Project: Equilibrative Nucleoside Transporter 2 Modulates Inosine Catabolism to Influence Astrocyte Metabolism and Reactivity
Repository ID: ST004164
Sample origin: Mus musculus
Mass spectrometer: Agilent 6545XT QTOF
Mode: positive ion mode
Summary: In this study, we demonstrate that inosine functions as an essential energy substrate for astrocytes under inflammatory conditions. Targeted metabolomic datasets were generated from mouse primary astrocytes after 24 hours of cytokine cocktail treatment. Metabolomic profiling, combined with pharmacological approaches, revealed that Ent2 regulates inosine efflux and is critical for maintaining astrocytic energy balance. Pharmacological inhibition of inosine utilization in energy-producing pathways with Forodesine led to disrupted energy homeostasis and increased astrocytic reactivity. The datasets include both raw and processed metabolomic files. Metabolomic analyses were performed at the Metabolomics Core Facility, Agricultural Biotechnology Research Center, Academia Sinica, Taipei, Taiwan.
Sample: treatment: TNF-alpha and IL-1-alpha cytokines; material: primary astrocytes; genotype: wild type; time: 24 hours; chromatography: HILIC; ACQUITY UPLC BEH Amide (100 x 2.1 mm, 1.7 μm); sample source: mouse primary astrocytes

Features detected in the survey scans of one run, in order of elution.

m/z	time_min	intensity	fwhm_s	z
246.181	7.72	1.1e3	7	-
130.141	7.72	4.6e2	30	-
182.081	7.72	3.0e2	18	-
712.363	7.73	7.6e2	4	-
156.139	7.73	3.5e2	6	-
337.141	7.73	2.4e2	3	-
712.218	7.74	7.7e2	4	-
712.504	7.75	7.4e2	3	-
712.075	7.75	6.7e2	3	-
830.921	7.75	3.7e2	2	-
830.755	7.75	3.6e2	3	-
143.154	7.76	4.8e2	90	-
712.648	7.76	4.3e2	3	-
101.060	7.76	3.8e2	21	-
136.062	7.77	4.3e2	53	-
112.076	7.77	4.2e2	10	-
195.138	7.77	2.7e2	4	-
413.265	7.78	3.4e2	3	-
186.112	7.79	2.3e2	3	-
164.929	7.80	3.7e2	9	-
195.123	7.81	3.5e2	9	-
108.044	7.81	3.3e2	7	-
82.065	7.82	8.9e2	120	-
142.142	7.82	3.0e2	11	-
427.376	7.83	2.9e2	7	-
107.086	7.86	3.4e2	6	-
714.560	7.87	3.7e2	3	-
447.344	7.87	3.3e2	11	-
157.169	7.87	3.0e2	2	-
140.126	7.87	2.6e2	4	-
121.040	7.88	4.4e2	8	-
123.055	7.88	3.6e2	12	-
337.141	7.89	3.3e2	29	-
195.137	7.89	2.9e2	6	-
413.264	7.90	3.0e2	3	-
109.065	7.91	4.1e2	3	-
164.929	7.91	2.7e2	3	-
70.065	7.92	4.8e2	55	-
137.096	7.92	4.0e2	9	-
251.982	7.93	3.9e2	53	-
857.370	7.94	4.9e2	3	-
391.284	7.95	3.9e2	20	-
235.060	7.96	3.3e2	8	-
111.080	7.97	5.7e2	11	-
320.873	7.97	3.4e2	12	-
123.116	7.97	3.0e2	4	-
413.265	7.98	3.5e2	18	-
427.377	7.98	2.9e2	5	-
73.085	7.99	4.0e2	18	-
952.966	8.00	6.2e2	18	-
55.054	8.00	4.1e2	22	-
195.122	8.00	3.6e2	30	-
714.978	8.01	4.1e2	9	-
156.139	8.01	4.0e2	16	-
109.064	8.02	4.6e2	24	-
108.080	8.02	3.2e2	5	-
107.086	8.02	3.1e2	5	-
375.098	8.02	2.9e2	3	-
714.476	8.03	5.7e2	18	-
781.607	8.03	3.9e2	3	-
140.126	8.03	3.4e2	6	-
121.040	8.03	3.0e2	5	-
119.087	8.04	3.7e2	23	-
235.060	8.04	3.5e2	8	-
182.081	8.04	3.2e2	9	-
781.698	8.04	3.1e2	8	-
714.644	8.05	9.3e2	19	-
156.961	8.05	3.2e2	3	-
714.561	8.06	8.7e2	14	3
952.187	8.06	3.1e2	3	-
857.768	8.06	3.1e2	4	-
952.410	8.07	1.1e3	21	3
779.337	8.07	9.2e2	8	-
857.471	8.07	5.0e2	25	-
251.982	8.07	3.5e2	31	-
164.929	8.07	3.0e2	11	-
114.092	8.07	2.7e2	5	-
111.044	8.07	2.6e2	4	-
1071.586	8.08	4.1e2	16	-
714.727	8.10	7.3e2	11	-
857.271	8.10	5.3e2	19	-
129.102	8.10	4.4e2	17	-
955.298	8.10	3.4e2	7	-
954.964	8.11	5.8e2	7	-
779.975	8.11	5.4e2	11	-
779.428	8.12	1.1e3	16	-
952.299	8.12	6.5e2	15	3
1071.714	8.12	3.4e2	3	-
857.572	8.12	5.7e2	21	-
115.076	8.12	4.0e2	69	-
955.073	8.13	4.5e2	14	-
156.961	8.13	3.5e2	4	-
320.873	8.13	3.1e2	5	-
108.044	8.13	2.9e2	4	-
779.793	8.14	9.7e2	20	-
781.517	8.14	4.5e2	12	-
94.065	8.14	2.9e2	2	-
779.702	8.15	1.2e3	20	-
427.377	8.15	3.6e2	6	-
195.138	8.15	3.1e2	12	-
